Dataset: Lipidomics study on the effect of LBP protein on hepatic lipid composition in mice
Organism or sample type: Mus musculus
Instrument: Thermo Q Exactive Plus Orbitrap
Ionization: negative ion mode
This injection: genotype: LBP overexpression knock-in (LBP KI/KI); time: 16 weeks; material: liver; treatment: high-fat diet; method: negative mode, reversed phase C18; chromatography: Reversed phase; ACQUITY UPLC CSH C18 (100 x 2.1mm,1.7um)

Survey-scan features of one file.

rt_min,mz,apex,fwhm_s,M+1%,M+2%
17.66,484.8312,4.4e4,88,-,-
17.66,272.8333,4.0e4,39,-,-
17.69,469.1068,7.0e4,68,-,-
17.69,500.8490,6.3e4,39,-,-
17.69,456.8103,4.4e4,38,-,-
17.69,223.8374,4.3e4,90,-,-
17.69,568.8365,4.0e4,26,-,-
17.69,537.0940,4.0e4,41,-,-
17.73,214.9921,5.1e4,22,-,-
17.73,466.8390,4.9e4,49,-,-
17.73,502.8462,4.5e4,28,-,-
17.75,214.0127,4.4e4,34,-,-
17.78,433.8335,4.0e4,31,-,-
17.80,368.8871,7.4e4,23,-,-
17.82,315.8311,7.9e4,39,-,-
17.82,398.8519,6.0e4,38,-,-
17.82,267.8459,5.8e4,73,-,-
17.82,988.7880,4.1e4,35,-,-
17.82,271.1532,3.9e4,114,-,-
17.84,216.0047,1.8e5,45,-,-
17.84,266.7624,1.0e5,58,-,-
17.84,317.8289,6.3e4,76,-,-
17.84,253.8074,4.4e4,22,-,-
17.84,379.0801,3.9e4,41,-,-
17.87,564.1426,4.6e4,61,-,-
17.87,571.8651,4.4e4,30,-,-
17.87,230.8978,4.4e4,50,-,-
17.89,223.9763,6.2e4,293,-,-
17.89,459.0783,5.7e4,109,-,-
17.91,369.9036,4.6e4,95,-,-
17.91,275.1117,3.8e4,27,-,-
17.94,253.1061,4.6e4,47,-,-
17.94,394.8503,4.1e4,57,-,-
17.96,552.1165,7.7e4,70,-,-
17.98,215.0236,6.9e4,156,-,-
18.00,330.8652,4.6e4,90,-,-
18.00,207.1007,4.0e4,19,-,-
18.02,221.8404,2.2e5,126,-,-
18.02,381.9561,4.5e4,71,-,-
18.02,209.0792,3.8e4,29,-,-
18.05,204.9385,1.4e5,198,-,-
18.05,404.8934,4.2e4,41,-,-
18.07,417.2101,4.2e4,15,-,-
18.12,1102.8732,4.8e4,41,-,-
18.14,253.2152,4.0e4,27,-,-
18.18,554.1134,7.4e4,54,-,-
18.18,493.2386,5.9e4,141,-,-
18.21,328.9635,3.8e4,12,-,-
18.25,459.3238,2.4e5,196,-,-
18.27,252.7757,2.7e5,117,-,-
18.27,265.8490,7.3e4,110,-,-
18.27,1101.8700,6.6e4,14,-,-
18.27,523.1943,4.5e4,167,-,-
18.30,255.8202,2.4e5,122,-,-
18.30,344.7108,9.8e4,66,-,-
18.30,259.1167,4.5e4,38,-,-
18.30,496.7512,4.2e4,46,-,-
18.30,253.8075,4.0e4,22,-,-
18.32,246.8524,4.1e4,62,-,-
18.34,254.7728,1.6e5,130,-,-
18.37,403.2614,8.1e4,200,38,-
18.39,214.9494,6.0e4,64,-,-
18.43,202.9378,1.1e5,119,-,-
18.43,458.3175,4.1e4,49,-,-
18.43,367.2417,4.0e4,58,-,-
18.45,590.1792,5.4e4,176,-,-
18.45,342.0051,4.9e4,171,-,-
18.45,281.2103,4.6e4,26,-,-
18.45,245.1011,4.3e4,198,-,-
18.48,257.8172,2.5e5,107,-,-
18.48,299.8730,7.1e4,90,-,-
18.48,347.7552,6.8e4,52,-,-
18.48,256.8609,5.4e4,56,-,-
18.50,939.6239,4.1e4,23,-,-
18.52,216.0047,1.5e5,8,-,-
18.52,259.8142,9.6e4,84,-,-
18.52,334.1364,6.6e4,107,-,-
18.52,214.9923,5.3e4,18,-,-
18.57,735.4506,6.1e4,35,-,-
18.57,515.1115,5.9e4,103,-,-
18.57,526.2149,5.5e4,164,-,-
18.57,431.2255,3.8e4,65,-,-
18.59,514.1595,1.0e5,117,-,-
18.59,201.9390,9.2e4,180,-,-
18.59,313.8363,7.8e4,128,-,-
18.61,200.9382,5.2e4,189,-,-
18.61,217.9964,4.9e4,158,-,-
18.61,472.9973,3.8e4,27,-,-
18.64,252.9144,4.5e4,129,-,-
18.64,339.1975,4.3e4,155,-,-
18.64,371.7943,3.8e4,18,-,-
18.66,352.8511,8.2e4,136,-,-
18.68,700.4773,8.2e4,20,-,-
18.68,390.9040,8.1e4,87,-,-
18.68,536.2436,6.0e4,106,-,-
18.70,301.8608,7.6e4,84,-,-
18.70,348.8760,6.5e4,102,-,-
18.70,490.1095,6.0e4,68,-,-
18.70,215.0631,4.8e4,13,-,-
18.70,285.1322,3.9e4,14,-,-
18.73,287.7445,3.0e5,65,-,-
18.73,289.7415,2.9e5,70,-,-
18.73,505.3291,2.3e5,196,-,-
18.73,299.8639,2.0e5,107,-,-
18.73,512.1630,1.9e5,159,-,-
18.73,344.8826,1.7e5,107,-,-
18.73,495.1053,1.4e5,110,-,-
18.73,699.4737,1.1e5,157,-,-
18.73,291.7386,1.0e5,51,-,-
18.73,503.1367,9.9e4,137,-,-
18.73,506.1279,8.0e4,98,-,-
18.73,220.8122,7.1e4,70,-,-
18.73,201.8002,6.4e4,84,-,-
18.73,213.1479,6.1e4,111,-,-
18.73,278.8273,5.4e4,137,53,-
18.73,438.8147,5.3e4,34,-,-
18.73,517.1084,5.0e4,90,-,-
18.73,284.1928,4.6e4,68,-,-
18.73,985.6290,4.3e4,98,-,-
18.73,253.1790,4.2e4,49,-,-
18.79,346.8794,1.5e5,95,-,-
18.79,334.7556,7.6e4,119,-,-
18.79,381.0626,4.9e4,46,-,-
18.82,354.9114,9.4e4,134,-,-
18.82,256.9375,3.9e4,37,-,-
18.84,522.1917,1.3e5,185,-,-
18.84,277.1425,4.3e4,39,-,-
18.84,495.3001,4.3e4,130,-,-
18.84,320.8365,4.0e4,8,-,-
18.84,209.0796,3.8e4,30,-,-
18.86,223.8987,4.2e4,68,-,-
18.86,404.9194,4.2e4,47,-,-
18.86,254.8156,4.0e4,11,-,-
18.86,207.1007,3.9e4,33,-,-
18.89,496.0992,2.2e5,104,-,-
18.89,473.6116,1.6e5,57,-,-
18.89,584.0412,1.4e5,118,-,-
18.89,218.8151,8.6e4,45,-,-
18.89,439.7812,4.2e4,60,-,-
18.91,247.9809,1.3e5,219,-,-
18.91,263.8875,1.2e5,137,-,-
18.91,498.0964,5.0e4,58,-,-
18.91,434.8900,4.8e4,136,-,-
18.91,327.2518,4.0e4,178,-,-
18.93,323.1042,2.3e5,163,-,-
18.93,350.1230,1.5e5,164,-,-
18.93,586.0381,1.0e5,108,-,-
18.93,214.9878,4.6e4,34,-,-
18.95,266.9664,8.8e4,132,-,-
18.95,497.1020,6.6e4,102,-,-
18.95,366.9029,6.2e4,87,-,-
18.95,214.9923,5.5e4,10,-,-
18.95,311.1842,3.9e4,77,-,-
18.97,264.0282,2.5e5,193,-,-
18.97,327.9532,5.1e4,160,-,-
18.97,219.8606,4.3e4,85,-,-
18.97,267.8461,4.1e4,57,-,-
19.00,331.8827,2.2e5,141,-,-
19.00,321.8538,1.7e5,129,-,-
19.00,334.9534,4.7e4,102,-,-
19.00,342.2344,4.4e4,12,-,-
19.02,298.8526,2.0e5,159,-,-
19.02,261.8905,1.8e5,133,-,-
19.02,415.0394,1.8e5,144,-,-
19.02,460.3272,8.8e4,197,-,-
19.02,206.9406,7.2e4,182,-,-
19.02,223.8838,6.4e4,110,-,-
19.02,236.9273,5.6e4,113,-,-
19.02,349.7523,5.6e4,65,-,-
19.04,626.0880,4.8e4,22,-,-
19.04,311.1665,4.3e4,153,-,-
19.07,501.3667,4.3e4,23,-,-
19.07,257.9371,4.3e4,76,-,-
19.09,250.9798,1.4e5,201,-,-
19.09,248.9199,4.3e4,79,-,-
19.09,307.9342,4.2e4,24,-,-
19.11,308.9058,5.5e4,134,-,-
19.11,436.8175,5.4e4,91,-,-
19.11,469.6189,4.4e4,29,-,-
19.13,563.5501,2.4e5,69,-,-
19.13,275.1481,4.5e4,87,-,-
19.16,216.0047,1.7e5,86,-,-
19.16,233.9284,1.0e5,201,-,-
19.16,325.1820,5.5e4,140,-,-
19.16,383.6736,5.2e4,87,-,-
19.16,402.6855,5.1e4,53,-,-
19.16,606.1916,5.0e4,92,-,-
19.16,223.0956,4.7e4,47,-,-
19.16,310.7507,4.0e4,47,-,-
19.18,297.8669,2.0e5,118,-,-
19.18,527.3551,7.0e4,22,-,-
19.18,347.8464,5.6e4,151,-,-
19.18,404.9195,5.2e4,77,-,-
19.18,262.1358,4.6e4,70,-,-
19.18,458.3174,4.2e4,19,-,-
19.20,389.8409,6.8e4,126,-,-
19.20,405.0776,4.5e4,49,-,-
19.22,205.9864,6.5e4,137,-,-
19.22,210.9498,5.0e4,82,-,-
19.27,329.2310,7.4e4,136,-,-
